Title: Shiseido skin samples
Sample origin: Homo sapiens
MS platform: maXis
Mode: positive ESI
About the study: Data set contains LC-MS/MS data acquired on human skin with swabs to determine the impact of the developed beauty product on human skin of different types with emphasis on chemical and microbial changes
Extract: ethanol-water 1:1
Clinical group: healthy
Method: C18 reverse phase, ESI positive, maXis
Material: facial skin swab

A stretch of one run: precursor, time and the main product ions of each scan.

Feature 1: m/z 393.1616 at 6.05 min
strong (>30%): 297.234 301.174 305.192 279.185 393.160 268.141 240.144 243.157 241.150 368.183
medium (5-30%): 377.198 331.221 99.105 288.188

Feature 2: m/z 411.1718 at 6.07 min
strong (>30%): 411.175 331.216 287.186
medium (5-30%): 393.157 349.218 242.149 241.153 195.164 261.177 241.939 243.163 259.153 270.176 203.912

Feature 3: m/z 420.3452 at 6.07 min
strong (>30%): 420.347
medium (5-30%): 104.070 286.856 306.677 266.152 105.075 331.382 287.167 401.171 384.846 402.115 341.262 281.117 320.151

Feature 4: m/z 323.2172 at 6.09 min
strong (>30%): 323.218
medium (5-30%): 277.092 251.073 166.072 292.886 303.310
weak (<5%): 321.245 279.134 301.167 285.058 265.881

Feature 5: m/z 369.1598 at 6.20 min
strong (>30%): 369.158 283.258 172.947 333.141 136.923
medium (5-30%): 321.120 190.955 351.160 208.973 215.889 191.951 282.284 345.178 348.285

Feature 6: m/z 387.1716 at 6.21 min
strong (>30%): 369.157 387.169 190.955
medium (5-30%): 385.297 371.154 371.188 385.258 208.962 370.158 373.401 172.942 333.141 136.921 271.164

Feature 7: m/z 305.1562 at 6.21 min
strong (>30%): 305.157
medium (5-30%): 95.082 285.220 147.115 302.990 161.132 254.910 229.069

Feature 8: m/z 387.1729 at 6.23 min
strong (>30%): 369.161 387.172
medium (5-30%): 154.931 190.953 385.230 274.096 212.885 385.289 370.182 111.079 385.259 307.213 208.967 338.881

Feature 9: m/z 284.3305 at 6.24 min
strong (>30%): 284.331
weak (<5%): 76.076 268.265 269.239 133.087 184.091

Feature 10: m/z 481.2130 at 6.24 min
strong (>30%): 481.214
medium (5-30%): 419.267 225.154 375.236 287.191 305.199 243.164 261.177 259.161 331.222 420.271 434.884 399.247 251.084

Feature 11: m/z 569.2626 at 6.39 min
strong (>30%): 569.263 233.068
medium (5-30%): 133.086 273.338 325.203 493.797 489.321 567.341 313.194 177.116 287.192 284.264 363.045 420.863

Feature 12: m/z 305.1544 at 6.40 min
strong (>30%): 218.989 285.254 80.074 263.073
medium (5-30%): 175.051

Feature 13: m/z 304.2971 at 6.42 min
strong (>30%): 304.299
medium (5-30%): 285.244
weak (<5%): 211.207 137.133 95.085 251.916 111.117 181.907 85.103 97.107 212.241 285.207 285.275 286.256

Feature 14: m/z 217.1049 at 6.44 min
strong (>30%): 217.105
medium (5-30%): 186.113 205.193 200.924 215.136

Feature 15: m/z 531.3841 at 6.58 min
strong (>30%): 531.385
weak (<5%): 507.492 218.901 395.477 450.233 482.275 529.300 179.138 263.201 133.092 371.219 113.132 302.876 429.833

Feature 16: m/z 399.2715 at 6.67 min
strong (>30%): 399.270
medium (5-30%): 397.204
weak (<5%): 310.311 237.218 290.893 395.671 157.085 321.319 162.031 317.198 169.001 220.058 317.256 385.195

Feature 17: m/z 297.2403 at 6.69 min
strong (>30%): 297.240
medium (5-30%): 95.084 258.905 185.051 109.066 285.145 278.901 289.167 277.096
weak (<5%): 208.200

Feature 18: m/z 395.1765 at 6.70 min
strong (>30%): 395.178
medium (5-30%): 315.221 271.195 269.183 347.037 353.285 393.266 177.171 251.172 287.185 296.202 133.089 263.242 333.234

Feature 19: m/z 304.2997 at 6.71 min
strong (>30%): 304.300
medium (5-30%): 107.059 227.022
weak (<5%): 252.858

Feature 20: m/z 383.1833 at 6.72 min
strong (>30%): 383.182
medium (5-30%): 381.296 142.939 209.040 228.926 295.202 379.789 229.076 359.236 380.125

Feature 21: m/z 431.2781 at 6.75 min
strong (>30%): 431.281
medium (5-30%): 429.380 413.215 429.314 311.186 336.058 379.163 203.089 428.383 428.804 369.050 85.034 428.765 376.105

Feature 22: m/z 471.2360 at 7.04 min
strong (>30%): 471.237
medium (5-30%): 391.343 275.108 367.273 145.018 453.334 432.376 214.110 362.227 381.196 469.214
weak (<5%): 315.178 415.346 451.251

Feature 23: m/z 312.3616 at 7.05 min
strong (>30%): 312.363
medium (5-30%): 244.110 85.099 310.355 310.223
weak (<5%): 275.208

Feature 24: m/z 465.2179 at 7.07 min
strong (>30%): 465.218 403.272
medium (5-30%): 369.292 359.247 251.165 272.201 215.112 369.319 237.066 242.118 449.252 294.201 99.114 305.207

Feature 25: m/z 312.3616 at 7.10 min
strong (>30%): 312.360
weak (<5%): 76.082 248.962 125.132 132.004 284.945 267.110 221.225 293.176 295.192 277.092 260.755

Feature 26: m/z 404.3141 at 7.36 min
strong (>30%): 404.314
medium (5-30%): 171.146 345.987 109.100 269.193 322.787 196.125 95.086 254.180 285.116 387.275 205.194 204.130 302.245

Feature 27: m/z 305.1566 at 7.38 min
strong (>30%): 143.972 285.275 294.835 260.253 243.140

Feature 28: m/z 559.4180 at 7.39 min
strong (>30%): 559.417
medium (5-30%): 556.394
weak (<5%): 311.292 557.387 556.481 297.278 310.218 285.268 133.087 321.129 241.262 377.216 315.239 429.298

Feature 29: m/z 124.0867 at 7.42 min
strong (>30%): 124.088
medium (5-30%): 83.059

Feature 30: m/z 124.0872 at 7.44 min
strong (>30%): 124.086
medium (5-30%): 107.071

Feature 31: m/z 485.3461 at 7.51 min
strong (>30%): 485.341
medium (5-30%): 371.220 483.373 137.130 133.085 197.231 319.682 479.143 313.269 312.289 99.081 385.245 349.188 427.344

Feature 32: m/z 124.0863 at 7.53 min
strong (>30%): 124.087
medium (5-30%): 123.089

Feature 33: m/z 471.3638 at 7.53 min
strong (>30%): 471.364
medium (5-30%): 275.149 469.401 349.726 133.084 455.324 246.202 405.861
weak (<5%): 150.091 465.828 369.272 188.080 421.284 469.329

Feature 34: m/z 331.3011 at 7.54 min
strong (>30%): 331.299 313.290 297.264 121.066 230.898 313.202 329.187 211.201
medium (5-30%): 313.185 214.987 117.073 242.866

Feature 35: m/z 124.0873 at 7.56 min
strong (>30%): 124.087
medium (5-30%): 124.037 123.093
weak (<5%): 124.359

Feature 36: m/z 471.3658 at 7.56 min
strong (>30%): 471.366
medium (5-30%): 469.314 247.201 469.358 361.256 228.938 468.288 469.223 418.830 437.298 235.202
weak (<5%): 463.250 327.290 326.276

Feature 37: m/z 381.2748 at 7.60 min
strong (>30%): 381.276
medium (5-30%): 359.689 379.210 324.333 180.989 364.334 298.797
weak (<5%): 379.317 223.140 355.361

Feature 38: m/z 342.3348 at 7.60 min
strong (>30%): 342.339
medium (5-30%): 199.123 326.310 340.061 301.132 325.115 76.078 163.070 340.394 263.028 249.252 245.218 331.216 301.191

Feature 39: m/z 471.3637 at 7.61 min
strong (>30%): 471.366
medium (5-30%): 188.042 469.315 212.915 308.916 231.065 217.025 411.329 468.294 366.157 261.131 469.390
weak (<5%): 217.140 303.801

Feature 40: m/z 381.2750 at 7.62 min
strong (>30%): 381.276
medium (5-30%): 327.343 340.679 93.081
weak (<5%): 219.216 363.237 304.214 378.204 223.130 341.845 340.410

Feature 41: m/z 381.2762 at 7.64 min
strong (>30%): 381.275
medium (5-30%): 365.322 214.259 189.165 253.975 266.912 357.193 215.140 347.267 371.232 379.203
weak (<5%): 325.785

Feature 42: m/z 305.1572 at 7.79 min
strong (>30%): 305.155
medium (5-30%): 301.176 235.898

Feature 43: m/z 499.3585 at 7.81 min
strong (>30%): 499.357
medium (5-30%): 133.104 177.110 453.861 204.057 100.076 226.955 333.293 357.952 443.290 481.451 497.348 496.386 496.360

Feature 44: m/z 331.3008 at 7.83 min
strong (>30%): 331.301 189.078
medium (5-30%): 149.096 304.822 133.068 313.311 311.289 149.056 162.907

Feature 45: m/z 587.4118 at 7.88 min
strong (>30%): 587.415 584.428
medium (5-30%): 349.194 260.203 301.779 329.857 258.048 396.712 166.089 391.203 568.419 529.417 317.286 483.135

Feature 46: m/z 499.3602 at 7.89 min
strong (>30%): 499.360
medium (5-30%): 184.892 497.329 242.205 331.226 445.831 497.373 484.712 255.237 302.835 441.145 484.366
weak (<5%): 338.765 264.139

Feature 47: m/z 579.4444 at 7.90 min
strong (>30%): 311.294
medium (5-30%): 312.302 406.301 246.137 151.070 377.215 473.363 183.058 439.336 117.087 300.881 568.623 144.092 534.332

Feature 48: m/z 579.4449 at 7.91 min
strong (>30%): 311.294 579.448 312.297
medium (5-30%): 207.125 577.368 525.282 179.077 559.868 373.230 207.209 282.282 321.171 576.882 405.122

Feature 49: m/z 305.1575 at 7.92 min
strong (>30%): 305.156
medium (5-30%): 113.128 286.823 256.917
weak (<5%): 303.145 209.895

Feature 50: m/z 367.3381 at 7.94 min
strong (>30%): 367.335
medium (5-30%): 203.101 105.068 346.163 157.106 295.323 93.073 315.875 271.247 158.954 243.205 193.197 349.288 254.071

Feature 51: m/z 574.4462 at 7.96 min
strong (>30%): 574.449
medium (5-30%): 258.170 571.420 402.335 240.163 133.085 571.974
weak (<5%): 572.416 211.154 571.501 115.965 139.116 240.202 403.340

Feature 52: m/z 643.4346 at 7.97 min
strong (>30%): 117.097 177.115 121.016 378.861 421.285 194.165 641.369 643.437 294.823 311.247 575.851 641.465 190.902 532.375

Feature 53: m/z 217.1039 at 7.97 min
strong (>30%): 217.107
medium (5-30%): 217.176 217.072 216.149

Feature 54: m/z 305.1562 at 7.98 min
strong (>30%): 305.159
medium (5-30%): 115.080 229.214 280.139 303.290 107.068 264.891
weak (<5%): 245.215

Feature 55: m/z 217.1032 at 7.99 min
strong (>30%): 217.106
medium (5-30%): 216.089 217.161
weak (<5%): 216.133

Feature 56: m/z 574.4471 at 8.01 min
strong (>30%): 574.452 572.421 571.414 258.177
medium (5-30%): 551.355 539.500 184.130 441.328 150.135 367.978 86.062 232.054 537.986 381.688

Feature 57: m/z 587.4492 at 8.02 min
strong (>30%): 587.449
medium (5-30%): 585.423 585.355 427.236 132.989 287.316 455.340 310.282 497.355
weak (<5%): 168.135 354.287 393.307 521.371 322.026

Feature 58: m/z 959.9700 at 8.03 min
strong (>30%): 946.623 956.391 865.320 958.089 893.599 207.103 520.641 579.311 665.643 456.823 655.503 630.006 503.074 713.974

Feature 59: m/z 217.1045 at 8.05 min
strong (>30%): 217.105
medium (5-30%): 151.930 189.125

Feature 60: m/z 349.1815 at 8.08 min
strong (>30%): 331.305
medium (5-30%): 330.028 222.888 125.132
